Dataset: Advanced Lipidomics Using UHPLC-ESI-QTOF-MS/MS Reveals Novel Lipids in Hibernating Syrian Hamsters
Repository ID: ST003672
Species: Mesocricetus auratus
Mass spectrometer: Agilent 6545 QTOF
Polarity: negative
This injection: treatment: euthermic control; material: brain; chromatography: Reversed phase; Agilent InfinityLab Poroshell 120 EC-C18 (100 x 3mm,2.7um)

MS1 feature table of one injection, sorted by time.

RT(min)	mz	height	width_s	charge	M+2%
9.66	1577.132	7.4e2	8	-	-
9.67	986.620	3.3e3	9	1	26
9.68	1008.611	4.3e3	15	1	-
9.69	1091.616	1.1e3	12	1	-
9.69	145.050	9.1e2	24	-	-
9.69	232.170	8.7e2	16	-	-
9.70	523.451	3.0e3	9	1	13
9.71	598.541	2.9e3	9	1	-
9.71	736.527	1.6e3	11	1	-
9.71	294.178	8.7e2	19	-	-
9.71	1172.614	8.1e2	16	1	-
9.72	880.528	2.1e3	13	1	-
9.72	1090.612	1.7e3	17	-	-
9.74	962.532	1.0e3	13	-	-
9.75	798.525	5.0e3	11	1	-
9.76	871.611	2.0e3	10	-	-
9.76	812.624	1.3e3	11	1	-
9.77	1032.612	5.4e3	10	1	-
9.77	816.555	4.8e3	9	1	-
9.78	991.489	8.5e2	8	1	-
9.80	1114.614	2.3e3	10	1	35
9.80	909.484	1.1e3	11	1	-
9.80	805.499	9.1e2	11	-	-
9.80	972.590	8.2e2	12	-	-
9.81	1196.616	1.0e3	11	1	-
9.81	976.613	1.0e3	18	-	-
9.83	876.622	1.1e3	8	1	-
9.83	654.566	7.4e2	11	1	-
9.83	831.532	7.3e2	11	-	-
9.84	111.004	2.6e3	40	-	-
9.84	110.007	1.1e3	22	-	-
9.86	830.530	1.3e3	9	-	-
9.86	816.616	8.2e2	9	-	-
9.87	151.995	2.7e3	100	-	-
9.87	756.598	2.1e3	9	1	-
9.88	806.528	8.6e2	11	1	-
9.89	152.991	5.0e3	99	-	-
9.89	806.590	9.7e2	12	-	-
9.90	595.541	3.8e3	23	-	-
9.90	182.970	8.3e2	8	-	-
9.91	519.284	1.3e3	22	1	-
9.91	791.627	4.4e3	10	-	-
9.91	724.527	3.7e3	12	1	16
9.91	873.629	1.0e3	10	-	-
9.92	517.297	1.2e3	14	-	-
9.94	172.997	9.6e2	66	-	-
9.94	793.633	7.6e2	9	-	-
9.95	895.623	2.0e3	10	1	-
9.95	596.544	1.6e3	24	-	-
9.96	792.630	2.3e3	10	-	-
9.96	171.065	2.0e3	40	-	-
9.96	989.550	1.6e3	12	-	-
9.97	894.620	2.9e3	12	-	-
9.97	1071.552	1.1e3	12	-	-
9.97	312.298	7.4e2	22	-	-
9.98	642.298	1.2e3	11	1	-
9.98	582.278	9.3e2	16	1	-
9.98	806.305	8.2e2	13	-	-
9.99	773.577	1.1e3	13	1	-
9.99	1152.550	8.1e2	8	-	-
10.00	1070.550	2.0e3	9	-	-
10.00	664.281	1.8e3	12	1	-
10.00	724.302	1.2e3	10	-	-
10.00	800.497	9.0e2	13	-	-
10.01	988.547	3.3e3	12	-	-
10.01	827.524	1.4e3	12	1	-
10.01	746.284	1.0e3	17	-	-
10.01	396.315	9.0e2	27	-	-
10.01	888.498	8.3e2	7	1	-
10.02	823.559	4.1e3	9	-	-
10.02	846.522	7.8e2	13	-	-
10.03	840.516	8.0e2	12	-	-
10.04	1014.548	1.1e3	17	-	-
10.04	411.276	1.0e3	17	-	-
10.04	698.572	9.1e2	10	1	-
10.05	715.527	2.8e3	10	-	-
10.05	888.529	1.1e3	3	-	-
10.05	946.532	9.6e2	13	1	40
10.06	1532.064	9.7e2	8	1	-
10.06	1038.542	7.6e2	16	-	-
10.06	306.218	7.5e2	17	-	-
10.07	277.183	5.0e3	51	1	-
10.07	1510.081	1.1e3	8	1	42
10.07	912.498	9.0e2	13	-	-
10.07	664.513	7.6e2	11	-	-
10.08	1534.080	1.3e3	9	-	-
10.08	550.519	8.9e2	8	1	-
10.09	1012.546	4.1e3	13	-	-
10.09	736.527	3.5e3	11	1	-
10.09	712.527	1.7e3	15	1	-
10.09	824.497	1.3e3	8	-	-
10.10	613.515	2.0e3	11	-	-
10.10	1094.549	2.0e3	14	-	-
10.10	864.523	1.3e3	13	-	-
10.10	451.328	1.2e3	239	-	-
10.10	644.314	1.1e3	11	-	-
10.11	874.536	2.9e3	12	1	19
10.11	469.300	2.2e3	115	-	-
10.11	666.296	1.8e3	14	1	-
10.11	870.522	1.0e3	12	1	-
